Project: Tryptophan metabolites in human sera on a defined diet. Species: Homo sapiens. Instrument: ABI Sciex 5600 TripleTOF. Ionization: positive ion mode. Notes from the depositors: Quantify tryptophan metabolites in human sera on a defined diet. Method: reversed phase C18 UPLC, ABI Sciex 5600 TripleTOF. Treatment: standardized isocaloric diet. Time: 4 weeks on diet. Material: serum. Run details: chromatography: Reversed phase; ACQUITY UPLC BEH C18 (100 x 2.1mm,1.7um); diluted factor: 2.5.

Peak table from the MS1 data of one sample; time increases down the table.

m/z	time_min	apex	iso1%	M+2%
270.307	16.48	1.1e2	-	-
171.155	16.48	9.6e1	-	-
335.255	16.48	9.4e1	-	-
378.872	16.48	6.5e1	-	-
80.055	16.52	2.7e2	-	-
136.124	16.52	1.9e2	-	-
212.222	16.52	1.4e2	-	-
61.044	16.52	1.2e2	-	-
342.393	16.52	1.2e2	-	-
223.192	16.52	9.8e1	-	-
398.387	16.52	8.4e1	-	-
321.315	16.52	8.1e1	-	-
328.300	16.60	2.4e2	-	-
198.205	16.60	2.4e2	-	-
163.163	16.60	1.2e2	-	-
185.134	16.60	5.8e1	-	-
250.204	16.64	5.9e2	-	-
399.354	16.64	5.0e2	-	-
339.862	16.64	4.6e2	-	-
444.385	16.64	4.1e2	-	-
188.666	16.64	4.0e2	-	-
283.205	16.64	3.8e2	-	-
304.341	16.64	3.5e2	-	-
268.293	16.64	3.0e2	-	-
282.310	16.64	2.6e2	-	-
482.457	16.64	2.5e2	-	-
264.296	16.64	2.0e2	-	-
337.203	16.64	1.7e2	-	-
330.809	16.64	1.5e2	-	-
343.219	16.64	1.3e2	-	-
357.190	16.64	1.1e2	-	-
185.095	16.64	1.1e2	-	-
184.188	16.64	1.1e2	-	-
301.111	16.64	1.0e2	-	-
296.327	16.64	9.8e1	-	-
496.389	16.64	8.9e1	-	-
257.201	16.68	4.0e2	-	-
357.289	16.68	3.7e2	37	-
254.275	16.68	2.4e2	-	-
427.291	16.68	2.2e2	-	-
465.427	16.68	1.9e2	-	-
240.258	16.68	1.6e2	-	-
467.427	16.68	1.5e2	-	-
226.239	16.68	1.5e2	-	-
342.056	16.68	9.3e1	-	-
340.849	16.68	8.9e1	-	-
339.305	16.71	4.5e2	-	-
319.334	16.71	2.7e2	35	-
474.522	16.75	4.0e2	45	-
328.802	16.75	3.7e2	-	-
236.261	16.75	2.1e2	-	-
367.275	16.75	1.2e2	-	-
342.877	16.75	6.4e1	-	-
410.812	16.79	1.2e2	-	-
407.801	16.83	9.6e1	-	-
447.399	16.83	7.7e1	-	-
278.275	16.87	3.8e2	-	-
403.399	16.87	2.7e2	-	-
375.333	16.87	2.2e2	-	-
359.336	16.87	1.9e2	-	-
259.216	16.87	9.6e1	-	-
372.360	16.87	9.5e1	-	-
364.348	16.87	6.3e1	-	-
216.181	16.91	6.6e2	-	-
198.168	16.91	3.1e2	-	-
340.322	16.91	1.7e2	-	-
170.170	16.91	1.7e2	-	-
135.128	16.91	1.4e2	-	-
153.141	16.91	1.3e2	-	-
263.264	16.91	1.2e2	-	-
493.447	16.91	1.0e2	-	-
281.278	16.94	2.3e2	-	-
299.290	16.94	7.7e1	-	-
311.179	16.94	6.1e1	-	-
255.257	16.94	5.1e1	-	-
385.369	16.98	2.1e2	-	-
447.440	16.98	9.1e1	-	-
365.346	16.98	6.9e1	-	-
262.180	17.02	1.8e2	-	-
150.040	17.02	1.6e2	-	-
361.337	17.02	8.9e1	-	-
355.828	17.02	8.7e1	-	-
99.977	17.02	6.7e1	-	-
188.072	17.02	6.6e1	-	-
69.998	17.02	6.4e1	-	-
215.145	17.02	5.7e1	-	-
390.091	17.06	9.3e1	-	-
350.333	17.10	6.2e2	47	-
356.836	17.10	1.6e2	-	-
352.360	17.10	9.1e1	-	-
123.090	17.10	4.6e1	-	-
111.126	17.10	4.3e1	-	-
309.312	17.14	5.4e2	32	-
113.142	17.14	5.3e2	12	-
291.300	17.14	5.0e2	30	-
436.391	17.14	4.8e2	39	-
167.050	17.14	3.7e2	-	-
351.289	17.14	3.2e2	-	-
280.293	17.14	1.5e2	-	-
405.375	17.14	1.5e2	-	-
433.416	17.14	1.4e2	-	-
412.007	17.14	1.3e2	-	-
430.293	17.14	1.3e2	-	-
332.152	17.14	1.2e2	-	-
358.173	17.14	1.1e2	-	-
367.340	17.14	1.0e2	-	-
319.231	17.14	9.6e1	-	-
229.167	17.14	9.3e1	-	-
398.386	17.14	8.9e1	-	-
435.396	17.14	8.7e1	-	-
373.316	17.14	8.6e1	-	-
227.223	17.14	7.3e1	-	-
282.282	17.14	7.2e1	-	-
365.235	17.14	7.2e1	-	-
327.113	17.14	6.5e1	-	-
253.243	17.14	6.5e1	-	-
251.152	17.14	6.4e1	-	-
496.401	17.14	6.0e1	-	-
371.146	17.14	5.7e1	-	-
199.116	17.14	5.5e1	-	-
217.127	17.17	2.2e2	-	-
317.141	17.17	1.1e2	-	-
406.383	17.17	8.6e1	-	-
211.190	17.17	6.5e1	-	-
74.065	17.17	4.7e1	-	-
52.021	17.21	2.8e2	-	-
451.429	17.21	2.0e2	-	-
447.396	17.21	1.4e2	-	-
430.432	17.21	1.4e2	-	-
463.340	17.21	1.2e2	-	-
341.131	17.21	1.2e2	-	-
349.223	17.21	1.2e2	-	-
284.146	17.21	1.1e2	-	-
315.209	17.21	9.7e1	-	-
378.367	17.21	8.9e1	59	-
427.299	17.21	8.4e1	-	-
305.279	17.21	7.4e1	-	-
363.326	17.21	7.0e1	-	-
488.400	17.21	6.7e1	-	-
257.204	17.21	6.5e1	-	-
301.178	17.21	6.4e1	-	-
425.834	17.21	6.3e1	-	-
237.172	17.21	5.7e1	-	-
213.207	17.21	5.6e1	-	-
187.078	17.21	5.4e1	-	-
384.369	17.25	5.8e2	29	-
299.172	17.25	5.0e2	-	-
375.332	17.25	2.5e2	-	-
300.176	17.25	1.8e2	-	-
293.170	17.25	1.5e2	-	-
285.154	17.25	1.5e2	-	-
391.878	17.25	1.4e2	-	-
391.822	17.25	1.4e2	-	-
283.139	17.25	1.3e2	-	-
357.185	17.25	1.2e2	-	-
400.816	17.25	1.0e2	-	-
397.879	17.25	9.4e1	-	-
273.198	17.25	8.9e1	-	-
317.186	17.25	7.7e1	-	-
126.972	17.25	7.5e1	-	-
464.346	17.25	7.1e1	-	-
410.306	17.25	6.7e1	-	-
328.298	17.25	6.4e1	-	-
386.351	17.25	5.7e1	-	-
84.966	17.25	5.6e1	-	-
115.973	17.25	5.5e1	-	-
425.324	17.25	5.5e1	-	-
327.240	17.25	4.2e1	-	-
299.170	17.29	3.0e2	-	-
403.402	17.29	1.8e2	-	-
441.346	17.29	1.7e2	41	-
430.425	17.29	1.5e2	-	-
431.433	17.29	1.3e2	-	-
377.348	17.29	1.3e2	-	-
369.349	17.29	1.1e2	-	-
424.320	17.29	1.1e2	-	-
379.361	17.29	1.1e2	-	-
310.340	17.29	1.1e2	-	-
405.877	17.29	8.9e1	-	-
303.251	17.29	8.6e1	-	-
465.357	17.29	7.4e1	-	-
321.242	17.29	6.9e1	-	-
406.800	17.29	5.6e1	-	-
412.824	17.33	1.3e2	-	-
393.255	17.33	6.3e1	-	-
393.376	17.33	6.0e1	-	-
315.172	17.33	6.0e1	-	-
51.013	17.33	5.2e1	-	-
326.413	17.33	4.0e1	-	-
461.376	17.37	2.7e2	-	-
312.333	17.37	8.4e1	-	-
451.424	17.37	8.0e1	-	-
477.451	17.37	6.8e1	-	-
352.293	17.37	4.8e1	-	-
336.167	17.37	4.2e1	-	-
293.315	17.40	1.8e2	-	-
298.342	17.40	1.2e2	-	-
469.370	17.40	1.0e2	-	-
447.434	17.40	7.7e1	-	-
92.043	17.40	5.4e1	-	-
411.432	17.40	4.7e1	-	-
56.015	17.40	3.8e1	-	-
401.387	17.44	2.4e2	-	-
473.403	17.44	1.8e2	-	-
429.369	17.44	1.7e2	-	-
241.278	17.44	1.4e2	-	-
424.824	17.44	1.1e2	-	-
283.204	17.44	1.0e2	-	-
483.369	17.44	1.0e2	-	-
169.101	17.44	9.0e1	-	-
341.342	17.44	7.9e1	-	-
226.202	17.44	6.8e1	-	-
331.245	17.44	5.5e1	-	-
179.123	17.44	5.1e1	-	-
119.096	17.44	4.9e1	-	-
270.308	17.48	6.9e2	-	-
265.281	17.48	5.8e2	18	-
427.294	17.48	1.9e2	-	-
351.330	17.48	1.4e2	-	-
396.373	17.48	9.7e1	-	-
477.369	17.48	6.9e1	-	-
129.078	17.48	4.1e1	-	-
342.316	17.52	6.1e2	-	-
247.266	17.52	3.5e2	-	-
311.329	17.52	3.0e2	-	-
391.376	17.52	2.9e2	-	-
271.312	17.52	2.4e2	-	-
181.175	17.52	1.7e2	-	-
338.206	17.52	1.4e2	-	-
109.109	17.52	1.3e2	-	-
263.260	17.52	1.2e2	-	-
90.514	17.52	1.2e2	-	-
425.351	17.52	1.0e2	-	-
199.114	17.52	6.9e1	-	-
406.297	17.52	5.2e1	-	-
341.220	17.52	4.5e1	-	-
467.425	17.56	4.5e2	-	-
336.363	17.56	4.0e2	19	-
219.233	17.56	3.7e2	-	-
124.097	17.56	3.6e2	-	-
108.089	17.56	3.1e2	-	-
114.100	17.56	1.8e2	-	-
449.412	17.56	1.6e2	-	-
136.124	17.56	1.5e2	-	-
199.189	17.56	1.2e2	-	-
496.390	17.56	9.4e1	-	-
185.172	17.56	8.0e1	-	-
149.145	17.56	7.9e1	-	-
239.112	17.56	6.9e1	-	-
164.159	17.56	6.2e1	-	-
242.309	17.56	6.1e1	-	-
81.075	17.56	5.7e1	-	-
143.119	17.56	5.0e1	-	-
137.143	17.56	4.0e1	-	-
123.128	17.60	2.4e2	-	-
305.190	17.60	1.9e2	-	-
67.033	17.63	4.8e2	-	-
495.385	17.63	1.6e2	-	-
437.402	17.63	6.2e1	-	-
475.390	17.67	7.3e1	-	-
171.116	17.67	6.9e1	-	-
299.294	17.67	6.2e1	-	-
403.366	17.67	5.3e1	-	-
234.114	17.71	5.9e1	-	-
327.117	17.71	3.8e1	-	-
67.045	17.71	3.8e1	-	-
102.136	17.71	3.1e1	-	-
313.308	17.75	3.8e2	-	-
331.321	17.75	2.3e2	-	-
407.797	17.75	1.6e2	-	-
355.324	17.75	1.0e2	-	-
445.417	17.75	8.9e1	-	-
381.396	17.75	8.4e1	-	-
461.378	17.75	7.6e1	-	-
215.148	17.75	7.5e1	-	-
421.379	17.75	6.3e1	-	-
267.146	17.75	4.3e1	-	-
158.169	17.75	4.3e1	-	-
269.276	17.79	1.1e2	-	-
398.383	17.79	6.1e1	-	-
115.973	17.79	5.3e1	-	-
393.375	17.79	4.9e1	-	-
395.376	17.83	1.0e2	-	-
429.306	17.83	9.7e1	-	-
433.416	17.83	8.7e1	-	-
341.344	17.83	8.4e1	-	-
385.346	17.83	6.9e1	-	-
378.370	17.83	5.6e1	-	-
453.407	17.83	5.1e1	-	-
379.361	17.86	1.2e2	-	-
354.377	17.86	9.2e1	-	-
254.239	17.86	6.9e1	-	-
155.121	17.86	5.5e1	-	-
405.414	17.86	5.3e1	-	-
237.134	17.86	3.4e1	-	-
209.099	17.86	2.9e1	-	-
489.402	17.90	1.5e2	-	-
229.238	17.90	9.6e1	-	-
436.390	17.94	1.3e2	-	-
353.339	17.94	9.0e1	-	-
256.256	17.94	8.2e1	-	-
84.050	17.94	4.9e1	-	-
97.961	17.94	3.6e1	-	-
491.429	17.98	2.2e2	-	-
441.353	17.98	1.6e2	-	-
383.337	17.98	1.2e2	-	-
371.310	17.98	1.2e2	-	-
475.430	17.98	9.7e1	-	-
255.257	17.98	9.0e1	-	-
421.375	17.98	5.9e1	-	-
262.176	17.98	3.3e1	-	-
287.268	18.02	6.9e2	-	-
221.176	18.02	1.9e2	-	-
235.193	18.02	1.5e2	-	-
413.371	18.02	1.4e2	-	-
351.218	18.02	6.2e1	-	-
249.207	18.02	4.3e1	-	-
193.140	18.02	4.2e1	-	-
92.993	18.02	2.8e1	-	-
457.403	18.06	3.1e2	-	-
451.353	18.06	1.5e2	-	-
479.447	18.06	1.4e2	-	-
325.309	18.06	6.6e1	-	-
151.163	18.06	4.6e1	-	-
251.151	18.06	3.6e1	-	-
214.202	18.09	3.5e2	-	-
371.307	18.09	3.3e2	-	-
177.144	18.09	3.0e2	-	-
55.044	18.09	2.3e2	-	-
212.185	18.09	1.3e2	-	-
411.820	18.09	1.2e2	-	-
370.348	18.09	1.0e2	-	-
407.793	18.09	9.1e1	-	-
283.203	18.09	7.1e1	-	-
226.202	18.09	6.5e1	-	-
315.208	18.09	6.5e1	-	-
195.157	18.09	5.2e1	-	-
407.300	18.09	4.9e1	-	-
309.313	18.09	4.8e1	-	-
394.339	18.13	2.0e2	-	-
54.036	18.17	8.9e1	-	-
92.044	18.17	6.1e1	-	-
349.331	18.17	4.9e1	-	-
383.834	18.17	4.7e1	-	-
496.479	18.21	1.4e2	-	-
435.410	18.21	6.9e1	-	-
414.371	18.21	4.7e1	-	-
352.331	18.25	1.4e2	72	-
380.294	18.25	1.2e2	-	-
381.417	18.25	1.1e2	-	-
353.340	18.25	1.1e2	-	-
405.376	18.25	8.9e1	-	-
369.338	18.25	8.7e1	-	-
397.883	18.25	6.3e1	-	-
452.445	18.25	5.9e1	-	-
93.077	18.25	2.9e1	-	-
487.419	18.29	2.0e2	-	-
351.342	18.29	9.2e1	-	-
339.221	18.29	7.1e1	-	-
385.343	18.29	5.7e1	-	-
462.380	18.29	4.1e1	-	-
371.809	18.32	1.6e2	-	-
299.289	18.32	7.4e1	-	-
321.351	18.32	6.4e1	-	-
257.163	18.32	5.0e1	-	-
371.141	18.36	1.1e2	-	-
496.391	18.36	8.6e1	-	-
140.000	18.36	5.1e1	-	-
295.183	18.36	4.3e1	-	-
270.308	18.40	6.7e2	22	-
350.290	18.40	6.4e1	-	-
221.212	18.40	5.1e1	-	-
220.200	18.40	3.8e1	-	-
337.205	18.44	5.2e2	16	68
325.248	18.44	3.9e2	26	-
211.190	18.44	3.6e2	-	-
265.279	18.44	3.2e2	-	-
197.174	18.44	3.0e2	-	-
322.300	18.44	2.9e2	37	-
339.327	18.44	2.7e2	-	-
111.125	18.44	2.6e2	-	-
185.172	18.44	2.5e2	-	-
193.178	18.44	2.4e2	-	-
324.362	18.44	2.4e2	-	-
125.143	18.44	2.2e2	-	-
199.189	18.44	2.1e2	-	-
344.829	18.44	2.1e2	-	-
207.195	18.44	2.1e2	-	-
183.156	18.44	1.9e2	-	-
139.161	18.44	1.8e2	-	-
358.342	18.44	1.8e2	-	-
169.138	18.44	1.8e2	-	-
221.247	18.44	1.6e2	-	-
97.109	18.44	1.6e2	-	-
189.182	18.44	1.4e2	-	-
393.341	18.44	1.4e2	-	-
315.288	18.44	1.1e2	-	-
165.144	18.44	1.1e2	-	-
175.164	18.44	1.1e2	-	-
151.125	18.44	1.1e2	-	-
